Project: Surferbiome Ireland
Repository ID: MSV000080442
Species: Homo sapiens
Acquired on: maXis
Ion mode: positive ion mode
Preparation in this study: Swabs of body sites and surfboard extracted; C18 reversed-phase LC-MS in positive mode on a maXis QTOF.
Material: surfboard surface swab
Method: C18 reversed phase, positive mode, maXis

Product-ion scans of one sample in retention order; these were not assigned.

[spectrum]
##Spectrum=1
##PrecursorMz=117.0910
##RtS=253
|m/z|intensité|
|:-:|:-:|
|116.0689|47|
|116.1053|100|
|117.0518|52|
|117.0733|78|
|117.0923|76|

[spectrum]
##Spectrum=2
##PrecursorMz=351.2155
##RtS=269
|m/z|intensité|
|:-:|:-:|
|82.0697|5|
|88.8661|5|
|107.0882|5|
|115.0797|5|
|121.1039|5|
|127.1091|5|
|134.0871|6|
|135.1134|8|
|137.0915|6|
|144.0482|5|
|153.0905|6|
|159.1019|6|
|161.1368|6|
|165.0885|6|
|169.1419|5|
|173.0734|6|
|189.1142|6|
|193.1244|5|
|201.1134|5|
|224.1696|5|
|225.1230|6|
|249.1476|7|
|253.1468|7|
|285.1075|6|
|285.1780|5|
|289.1876|5|
|302.1549|5|
|306.2077|5|
|315.1975|5|
|322.2140|5|
|333.2432|5|
|341.7518|6|
|341.8620|5|
|347.3343|5|
|349.1945|11|
|351.2155|100|

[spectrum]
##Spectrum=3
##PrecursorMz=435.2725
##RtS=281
|m/z|intensité|
|:-:|:-:|
|107.0873|5|
|109.1010|4|
|125.0956|5|
|141.0935|3|
|155.0737|3|
|155.1051|5|
|167.1082|5|
|189.1086|4|
|191.1450|5|
|207.1424|4|
|211.0949|4|
|225.1108|4|
|227.1293|19|
|228.1280|4|
|229.1458|5|
|230.1439|6|
|231.1364|4|
|233.0755|8|
|234.0801|4|
|235.2037|3|
|245.1404|10|
|246.1438|4|
|247.1527|3|
|249.1464|3|
|335.1836|4|
|342.2551|4|
|399.2400|10|
|399.2840|3|
|400.2461|4|
|401.2465|6|
|415.2333|7|
|417.2495|5|
|418.2541|4|
|433.2180|8|
|433.2559|23|
|435.2719|100|

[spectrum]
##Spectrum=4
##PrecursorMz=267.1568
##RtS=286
|m/z|intensité|
|:-:|:-:|
|89.0404|16|
|99.0477|10|
|99.0775|9|
|105.0735|12|
|106.0723|11|
|107.0861|10|
|109.0990|12|
|113.1007|11|
|119.0866|9|
|125.8683|10|
|133.1000|13|
|135.1172|8|
|149.0921|9|
|149.1431|13|
|151.1501|12|
|153.0575|9|
|153.1263|8|
|154.0501|10|
|161.0963|10|
|167.1391|12|
|171.1279|11|
|177.1266|9|
|177.1600|12|
|203.1792|9|
|207.0538|9|
|207.1368|9|
|231.1425|13|
|233.1874|23|
|237.1497|12|
|249.1486|10|
|249.1851|10|
|249.2291|11|
|250.1525|11|
|251.1639|15|
|251.2020|26|
|267.1575|100|

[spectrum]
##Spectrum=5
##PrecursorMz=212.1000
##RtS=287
|m/z|intensité|
|:-:|:-:|
|105.0332|31|
|106.0376|3|
|149.0599|100|
|150.0641|13|
|212.1025|2|

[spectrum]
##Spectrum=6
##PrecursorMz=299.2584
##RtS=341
|m/z|intensité|
|:-:|:-:|
|89.9430|15|
|91.0549|14|
|95.0865|39|
|97.1000|32|
|105.0799|12|
|112.1219|15|
|123.0818|16|
|123.1188|17|
|133.0997|30|
|135.1155|21|
|138.1360|13|
|139.1564|15|
|152.1169|17|
|153.1270|25|
|155.1418|29|
|161.1314|14|
|162.1298|13|
|167.0696|20|
|171.0628|13|
|171.1408|13|
|173.0627|14|
|179.1461|13|
|179.1801|18|
|203.1735|15|
|239.2388|17|
|240.2422|14|
|245.2220|27|
|257.2449|23|
|263.1970|16|
|263.2411|19|
|264.2424|15|
|265.2054|15|
|280.2348|20|
|281.2147|19|
|281.2495|45|
|299.2606|100|

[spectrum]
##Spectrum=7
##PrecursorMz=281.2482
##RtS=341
|m/z|intensité|
|:-:|:-:|
|81.0732|44|
|83.0880|36|
|84.0862|41|
|93.0729|34|
|95.0858|60|
|97.1016|49|
|99.0831|40|
|101.0577|36|
|105.0701|70|
|109.0986|94|
|119.0835|45|
|119.1083|37|
|123.1182|37|
|125.0957|44|
|133.1036|41|
|134.1031|35|
|147.1156|37|
|151.1148|34|
|153.1266|51|
|153.1632|47|
|155.1418|100|
|159.1368|34|
|161.1369|41|
|165.1279|36|
|171.1590|37|
|179.1387|51|
|180.1873|36|
|193.1289|47|
|193.1620|34|
|195.1341|39|
|211.0903|35|
|225.0929|37|
|226.0064|35|
|263.2353|48|
|279.2049|45|
|281.2454|94|

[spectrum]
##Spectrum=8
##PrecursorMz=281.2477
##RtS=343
|m/z|intensité|
|:-:|:-:|
|83.0876|59|
|89.0592|54|
|97.0947|69|
|105.0728|67|
|107.0881|69|
|109.0699|58|
|111.1181|100|
|123.1201|54|
|137.1361|57|
|141.0928|72|
|141.1259|55|
|145.1046|60|
|147.0771|51|
|147.1157|53|
|149.0557|54|
|149.1334|79|
|151.1526|56|
|155.1426|95|
|156.1420|56|
|160.0962|67|
|163.1515|67|
|167.1056|52|
|174.1392|64|
|181.1225|60|
|199.0718|52|
|200.1700|56|
|203.1128|53|
|211.0712|76|
|217.1889|57|
|229.1943|52|
|235.1702|82|
|237.1850|55|
|253.2417|55|
|262.1295|59|
|263.2391|55|
|279.2349|58|

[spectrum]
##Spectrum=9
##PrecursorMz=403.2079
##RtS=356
|m/z|intensité|
|:-:|:-:|
|86.0941|17|
|90.0552|20|
|99.0437|19|
|99.0793|19|
|136.0740|18|
|146.0713|20|
|152.0779|18|
|153.0945|19|
|177.1279|19|
|201.1548|19|
|203.1284|18|
|205.1505|18|
|207.1369|18|
|209.0898|19|
|209.1502|20|
|210.1287|19|
|229.1644|18|
|233.0754|39|
|234.0804|17|
|240.2056|20|
|243.1908|18|
|245.1384|34|
|261.1095|74|
|263.0865|18|
|282.0824|25|
|282.2761|17|
|286.2173|21|
|294.0418|18|
|294.1407|24|
|307.1546|20|
|315.7068|23|
|383.2838|19|
|385.2512|23|
|401.2286|28|
|401.2999|35|
|403.2072|100|

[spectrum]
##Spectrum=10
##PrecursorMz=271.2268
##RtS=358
|m/z|intensité|
|:-:|:-:|
|90.0531|26|
|97.1074|13|
|99.0773|12|
|108.0490|13|
|109.0669|11|
|109.0991|11|
|111.1161|12|
|113.0924|15|
|121.1061|14|
|123.1169|16|
|130.1074|11|
|133.0763|13|
|133.1016|12|
|143.0789|13|
|147.1207|16|
|149.0607|14|
|149.1311|17|
|150.0647|14|
|151.1509|14|
|155.1031|12|
|155.1403|12|
|159.1220|13|
|163.1466|14|
|199.0917|13|
|206.1989|13|
|207.2125|18|
|216.1855|12|
|217.2013|12|
|218.1980|13|
|225.2154|11|
|236.1775|11|
|236.2141|21|
|253.2160|35|
|254.1552|14|
|255.2094|11|
|271.2290|100|

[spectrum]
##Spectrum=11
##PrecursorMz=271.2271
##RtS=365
|m/z|intensité|
|:-:|:-:|
|81.0750|27|
|90.0522|31|
|95.0854|50|
|97.1026|27|
|99.0712|25|
|99.1227|29|
|100.0094|30|
|103.0760|25|
|107.0830|48|
|109.0678|27|
|111.1171|59|
|113.0974|33|
|119.0823|32|
|121.1040|28|
|126.0602|27|
|128.0746|27|
|128.1128|31|
|135.1147|45|
|139.0792|29|
|149.0582|26|
|153.1263|26|
|155.1104|30|
|156.1420|25|
|159.1219|37|
|169.0953|24|
|169.1211|31|
|169.1418|29|
|171.1409|35|
|205.1947|37|
|206.1978|65|
|217.1950|31|
|233.1839|27|
|235.2063|45|
|235.2404|28|
|253.2157|54|
|271.2236|100|

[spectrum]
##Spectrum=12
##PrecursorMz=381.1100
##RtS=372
|m/z|intensité|
|:-:|:-:|
|86.0977|6|
|105.0653|8|
|109.1010|7|
|113.0986|9|
|133.0998|7|
|137.0960|6|
|149.0607|8|
|151.9430|7|
|165.0920|7|
|169.0642|6|
|175.0244|9|
|177.1663|6|
|179.1083|7|
|185.0575|6|
|185.1359|7|
|189.1195|10|
|203.1678|5|
|215.0235|7|
|216.1355|6|
|225.1437|8|
|225.1824|9|
|234.0771|7|
|236.0184|5|
|251.2100|6|
|267.1611|7|
|276.2468|7|
|285.2526|6|
|307.2902|6|
|317.2943|6|
|338.1342|6|
|339.2169|5|
|341.0940|5|
|359.2109|5|
|361.2293|7|
|365.2831|10|
|381.1084|100|
